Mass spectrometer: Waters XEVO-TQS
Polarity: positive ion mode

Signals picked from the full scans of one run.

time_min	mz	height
0.63	415.030	1.3e8
0.63	415.094	1.3e8
0.63	415.158	1.3e8
0.63	415.222	1.3e8
0.63	414.902	1.3e8
0.74	180.983	3.8e7
0.74	180.919	3.6e7
0.95	514.313	1.3e8
0.95	361.514	1.3e8
0.95	361.450	1.3e8
0.95	361.386	1.3e8
0.95	361.322	1.3e8
0.95	361.258	1.3e8
0.95	361.194	1.3e8
0.95	361.130	1.3e8
0.95	361.066	1.3e8
0.95	361.002	1.3e8
0.95	360.938	1.3e8
0.95	360.874	1.3e8
0.95	360.810	1.3e8
0.95	360.746	1.3e8
0.95	333.539	1.3e8
0.95	486.020	1.3e8
0.95	486.661	1.3e8
0.95	333.475	1.3e8
0.95	513.865	1.3e8
0.95	486.596	1.3e8
0.95	332.771	1.3e8
0.95	332.835	1.3e8
0.95	333.411	1.3e8
0.95	332.899	1.3e8
0.95	485.956	1.3e8
0.95	514.826	1.3e8
0.95	458.815	1.3e8
0.95	609.945	1.3e8
0.95	485.892	1.3e8
0.95	610.009	1.3e8
0.95	459.263	1.3e8
0.95	514.890	1.3e8
0.95	459.327	1.3e8
0.95	515.402	1.3e8
0.95	515.146	1.3e8
0.95	609.881	1.3e8
0.95	610.073	1.3e8
0.95	515.082	1.3e8
0.95	486.724	1.2e8
0.95	610.137	1.2e8
0.95	609.817	1.2e8
0.95	515.338	1.2e8
0.95	515.466	1.2e8
0.95	459.199	1.2e8
0.95	459.007	1.2e8
0.95	457.791	1.2e8
0.95	515.274	1.2e8
0.95	459.455	1.2e8
0.95	459.391	1.2e8
0.95	515.210	1.2e8
0.95	609.689	1.2e8
0.95	514.954	1.2e8
0.95	610.201	1.2e8
0.95	458.943	1.2e8
0.95	458.879	1.2e8
0.95	609.753	1.2e8
0.95	459.135	1.2e8
0.95	459.071	1.2e8
0.95	684.066	1.1e8
0.95	459.583	1.1e8
0.95	683.938	1.1e8
0.95	459.519	1.1e8
0.95	610.265	1.1e8
0.95	486.789	1.1e8
0.95	683.874	1.1e8
0.95	609.625	1.0e8
0.95	683.810	1.0e8
0.95	684.002	1.0e8
0.95	513.801	1.0e8
0.95	684.130	1.0e8
0.95	609.561	1.0e8
0.95	515.658	1.0e8
0.95	683.746	1.0e8
0.95	684.195	9.8e7
0.95	683.682	9.7e7
0.95	459.647	9.6e7
0.95	610.329	9.5e7
0.95	485.828	9.5e7
0.95	683.618	9.4e7
0.95	610.393	9.1e7
0.95	486.853	8.8e7
0.95	684.258	8.7e7
0.95	684.322	8.7e7
0.95	683.554	8.7e7
0.95	610.457	8.5e7
0.95	610.905	8.4e7
0.95	684.387	8.4e7
0.95	487.301	8.3e7
0.95	487.237	8.2e7
0.95	610.841	8.1e7
0.95	610.713	8.0e7
0.95	609.497	8.0e7
0.95	684.450	7.9e7
0.95	515.722	7.8e7
0.95	487.429	7.8e7
0.95	487.557	7.8e7
0.95	487.493	7.7e7
0.95	684.771	7.7e7
0.95	610.969	7.7e7
0.95	683.490	7.7e7
0.95	684.899	7.6e7
0.95	684.963	7.6e7
0.95	610.521	7.6e7
0.95	610.777	7.5e7
0.95	611.097	7.5e7
0.95	486.917	7.5e7
0.95	684.514	7.5e7
0.95	486.981	7.5e7
0.95	610.585	7.4e7
0.95	459.711	7.4e7
0.95	611.033	7.4e7
0.95	684.579	7.3e7
0.95	684.643	7.2e7
0.95	611.161	7.1e7
0.95	487.109	7.1e7
0.95	610.649	7.1e7
0.95	684.706	6.9e7
0.95	684.835	6.8e7
0.95	611.289	6.8e7
0.95	685.027	6.6e7
0.95	609.433	6.6e7
0.95	611.993	6.5e7
0.95	611.801	6.3e7
0.95	611.353	6.3e7
0.95	611.225	6.3e7
0.95	612.057	6.2e7
0.95	611.929	6.2e7
0.95	611.865	6.1e7
0.95	611.737	6.1e7
0.95	612.121	6.1e7
0.95	685.923	6.1e7
0.95	611.609	6.0e7
0.95	457.727	5.7e7
0.95	685.539	5.7e7
0.95	611.673	5.7e7
0.95	686.179	5.6e7
0.95	612.185	5.5e7
0.95	611.545	5.5e7
0.95	535.757	5.5e7
0.95	535.885	5.4e7
0.95	535.949	5.4e7
0.95	685.859	5.4e7
0.95	611.481	5.3e7
0.95	611.417	5.3e7
0.95	459.775	5.2e7
0.95	536.013	5.2e7
0.95	536.141	5.2e7
0.95	612.249	5.1e7
0.95	536.205	4.9e7
0.95	535.821	4.9e7
0.95	612.313	4.7e7
0.95	535.693	4.7e7
0.95	536.077	4.6e7
0.95	686.307	4.5e7
0.95	535.629	4.2e7
0.95	145.003	4.2e7
0.95	536.269	4.1e7
0.95	535.565	4.1e7
0.95	144.939	4.0e7
0.95	459.839	4.0e7
0.95	145.067	3.9e7
0.95	513.737	3.9e7
0.95	536.333	3.9e7
0.95	144.747	3.8e7
0.95	515.914	3.8e7
0.95	145.131	3.7e7
0.95	144.811	3.7e7
0.95	144.875	3.6e7
1.00	514.506	1.3e8
1.00	514.442	1.3e8
1.00	361.642	1.3e8
1.00	361.578	1.3e8
1.00	514.569	1.3e8
1.00	359.722	1.3e8
1.00	333.603	1.3e8
1.00	486.084	1.3e8
1.00	486.148	1.3e8
1.00	486.212	1.3e8
1.00	458.111	1.3e8
1.00	458.047	1.3e8
1.00	486.468	1.3e8
1.00	457.855	1.3e8
1.00	458.303	1.3e8
1.00	458.367	1.3e8
1.00	458.495	1.3e8
1.00	458.687	1.3e8
1.00	458.751	1.3e8
1.00	458.239	1.3e8
1.00	514.057	1.3e8
1.00	514.121	1.3e8
1.00	514.185	1.3e8
1.00	514.250	1.3e8
1.00	485.764	4.2e7
1.11	304.284	1.3e8
1.11	304.348	1.3e8
1.11	304.412	1.3e8
1.11	304.156	1.3e8
1.11	304.220	1.3e8
1.11	333.667	1.3e8
1.11	304.028	1.3e8
1.11	304.092	1.3e8
1.11	334.371	8.3e7
1.11	305.180	5.8e7
1.11	305.244	5.8e7
1.16	304.476	1.3e8
1.16	303.900	1.3e8
1.16	303.964	1.3e8
1.16	304.540	1.3e8
1.16	303.836	1.3e8
1.16	303.772	1.2e8
1.16	303.708	6.7e7
1.16	362.346	6.6e7
1.16	334.564	6.3e7
1.16	305.116	5.7e7
1.16	304.732	5.1e7
1.16	305.564	3.6e7
1.21	514.250	1.3e8
1.21	361.898	6.6e7
1.21	304.988	5.5e7
1.27	514.057	1.3e8
1.27	304.604	1.1e8
1.27	333.795	1.0e8
1.27	334.307	8.6e7
1.27	334.435	8.1e7
1.27	333.923	7.8e7
1.27	334.499	7.3e7
1.27	304.668	6.8e7
1.27	305.052	5.7e7
1.32	334.179	8.6e7
1.32	334.115	8.3e7
1.32	362.410	6.4e7
1.37	362.026	6.1e7
1.42	333.859	8.3e7
1.48	333.731	1.3e8
1.48	334.243	8.7e7
1.48	334.051	7.8e7
1.53	458.623	1.3e8
1.53	361.706	1.3e8
1.53	362.218	6.6e7
1.58	304.476	1.3e8
1.58	304.412	1.3e8
1.58	362.282	6.8e7
1.58	362.154	6.6e7
1.63	362.474	6.2e7
1.63	305.308	5.6e7
1.74	333.987	7.6e7
1.74	305.436	5.8e7
1.74	304.796	4.8e7
1.79	304.924	5.1e7
1.79	304.860	5.0e7
1.85	304.476	1.3e8
1.85	362.538	5.6e7
1.90	514.057	1.3e8
1.90	361.962	6.1e7
2.00	304.412	1.3e8
2.11	758.059	7.2e7
2.11	757.739	6.9e7
2.11	758.635	5.7e7
2.11	758.699	5.5e7
2.11	757.483	4.9e7
2.11	759.147	4.8e7
2.43	361.642	1.3e8
2.43	359.722	1.3e8
2.43	304.220	1.3e8
2.43	304.284	1.3e8
2.43	333.667	1.3e8
2.48	514.442	1.3e8
2.48	514.313	1.3e8
2.48	514.506	1.3e8
2.48	304.348	1.3e8
2.48	304.412	1.3e8
2.48	304.156	1.3e8
2.48	458.303	1.3e8
2.48	458.495	1.3e8
2.48	514.185	1.3e8
2.53	514.250	1.3e8
2.53	458.239	1.3e8
2.53	458.367	1.3e8
2.53	359.658	1.0e8
2.64	304.092	1.3e8
2.74	514.442	1.3e8
2.85	304.284	1.3e8
2.85	304.156	1.3e8
2.90	140.073	4.9e7
2.90	139.881	4.6e7
2.95	361.642	1.3e8
2.95	140.009	4.6e7
2.95	139.945	4.6e7
2.95	140.201	3.8e7
3.01	359.722	1.3e8
3.01	140.137	4.4e7
3.01	139.753	4.1e7
3.01	139.817	4.0e7
3.01	139.689	3.6e7
3.27	359.722	1.3e8
3.27	304.412	1.3e8
3.27	304.284	1.3e8
3.27	304.156	1.3e8
3.27	757.995	7.7e7
3.27	758.507	5.8e7
3.27	831.794	5.6e7
3.27	758.955	5.2e7
3.27	832.754	4.6e7
3.27	832.946	4.5e7
3.27	831.538	4.3e7
3.27	833.458	4.2e7
3.27	833.714	4.1e7
3.27	833.074	3.9e7
3.32	304.220	1.3e8
3.32	304.092	1.3e8
3.32	757.867	7.2e7
3.32	757.931	7.1e7
3.32	758.315	5.7e7
3.32	757.547	5.5e7
3.32	759.019	5.4e7
3.32	759.083	5.3e7
3.32	759.339	4.7e7
3.32	759.979	4.5e7
3.32	759.787	4.5e7
3.32	759.595	4.2e7
3.32	685.987	4.1e7
3.32	609.881	4.0e7
3.32	609.689	4.0e7
3.32	610.201	3.8e7
3.37	458.239	1.3e8
3.37	331.683	1.3e8
3.37	331.619	6.4e7
3.37	610.073	4.2e7
3.37	609.817	4.2e7
3.37	685.539	4.2e7
3.37	609.945	4.0e7
3.37	609.753	3.9e7
3.37	610.137	3.9e7
3.37	610.009	3.9e7
3.37	609.561	3.7e7
3.48	359.722	1.3e8
4.06	334.628	6.2e7
4.06	334.692	5.3e7
4.06	334.756	4.1e7
4.17	361.578	1.3e8
4.17	361.514	1.3e8
4.22	140.009	5.5e7
4.22	139.817	5.1e7
4.22	139.753	4.6e7
4.22	139.689	4.5e7
4.27	140.265	3.9e7
4.32	139.945	5.4e7
4.38	140.137	5.6e7
4.38	140.073	5.5e7
4.38	139.881	5.0e7
4.38	140.201	4.9e7
4.38	139.625	3.9e7
4.54	514.442	1.3e8
4.54	514.313	1.3e8
4.54	515.146	1.3e8
4.54	515.082	1.3e8
4.54	515.018	1.3e8
4.54	514.954	1.3e8
4.54	514.890	1.3e8
4.54	514.826	1.3e8
4.54	514.698	1.3e8
4.54	514.569	1.3e8
4.54	514.506	1.3e8
4.54	515.210	1.3e8
4.54	515.274	1.3e8
4.54	268.946	1.3e8
4.54	268.498	1.3e8
4.54	268.434	1.3e8
4.54	105.244	1.3e8
4.54	104.668	1.2e8
4.54	186.489	1.2e8
4.54	268.370	1.1e8
4.54	104.604	1.0e8
4.54	105.308	1.0e8
4.54	187.449	7.2e7
4.54	104.540	6.5e7
4.54	270.354	5.4e7
4.54	105.372	4.3e7
4.59	432.378	1.3e8
4.59	432.314	1.3e8
4.59	433.466	1.3e8
4.59	433.402	1.3e8
4.59	433.338	1.3e8
4.59	433.274	1.3e8
4.59	596.823	1.3e8
4.59	596.759	1.3e8
4.59	596.695	1.3e8
4.59	596.631	1.3e8
4.59	596.567	1.3e8
4.59	596.503	1.3e8
4.59	596.439	1.3e8
4.59	596.375	1.3e8
4.59	596.311	1.3e8
